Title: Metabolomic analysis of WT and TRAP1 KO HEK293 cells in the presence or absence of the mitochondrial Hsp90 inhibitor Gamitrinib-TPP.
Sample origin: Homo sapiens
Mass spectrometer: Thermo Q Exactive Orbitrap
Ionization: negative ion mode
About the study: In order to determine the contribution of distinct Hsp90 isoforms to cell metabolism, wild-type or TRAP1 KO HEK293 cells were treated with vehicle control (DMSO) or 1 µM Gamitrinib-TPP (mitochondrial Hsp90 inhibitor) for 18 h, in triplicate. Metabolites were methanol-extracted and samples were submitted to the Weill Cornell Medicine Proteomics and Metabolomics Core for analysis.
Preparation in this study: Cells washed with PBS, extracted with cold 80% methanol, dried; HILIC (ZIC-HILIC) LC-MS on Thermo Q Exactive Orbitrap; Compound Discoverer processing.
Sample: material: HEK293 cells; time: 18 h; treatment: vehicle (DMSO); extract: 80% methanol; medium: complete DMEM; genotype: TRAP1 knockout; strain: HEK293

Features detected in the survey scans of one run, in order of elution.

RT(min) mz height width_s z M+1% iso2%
10.56 321.003 1.9e5 8 - - -
10.56 215.022 1.9e5 10 - - -
10.56 239.925 1.7e5 18 - - -
10.56 219.034 1.3e5 10 - - -
10.56 318.010 1.2e5 9 - - -
10.56 406.902 1.1e5 11 - - -
10.56 194.049 7.6e4 10 - - -
10.56 199.937 7.1e4 12 - - -
10.56 172.098 6.9e4 8 - - -
10.56 131.071 6.4e4 30 - - -
10.56 170.833 5.7e4 5 - - -
10.56 580.973 5.2e4 11 - - -
10.56 217.048 5.0e4 10 - - -
10.56 215.116 4.5e4 12 - - -
10.56 269.014 4.4e4 7 - - -
10.56 217.108 4.4e4 13 - - -
10.56 771.075 4.3e4 11 - - -
10.56 145.026 4.1e4 24 - - -
10.56 173.045 3.9e4 19 - - -
10.56 100.040 3.3e4 17 - - -
10.58 159.984 2.6e5 13 - - -
10.58 190.039 1.7e5 11 - - -
10.58 216.088 1.6e5 7 - - -
10.58 217.038 1.5e5 60 - - -
10.58 347.103 1.3e5 6 - - -
10.58 347.075 1.2e5 8 - - -
10.58 110.008 1.1e5 8 - - -
10.58 287.073 1.1e5 8 - - -
10.58 190.072 1.0e5 18 - - -
10.58 154.028 8.5e4 5 - - -
10.58 174.085 4.9e4 13 - - -
10.58 131.986 4.3e4 16 - - -
10.59 287.911 2.9e5 6 - - -
10.59 128.892 2.6e5 13 - - -
10.59 251.096 1.9e5 14 - - -
10.59 124.043 1.9e5 13 - - -
10.59 166.039 1.8e5 15 - - -
10.59 123.972 1.7e5 9 - - -
10.59 290.088 1.5e5 16 - - -
10.59 124.015 1.3e5 11 - - -
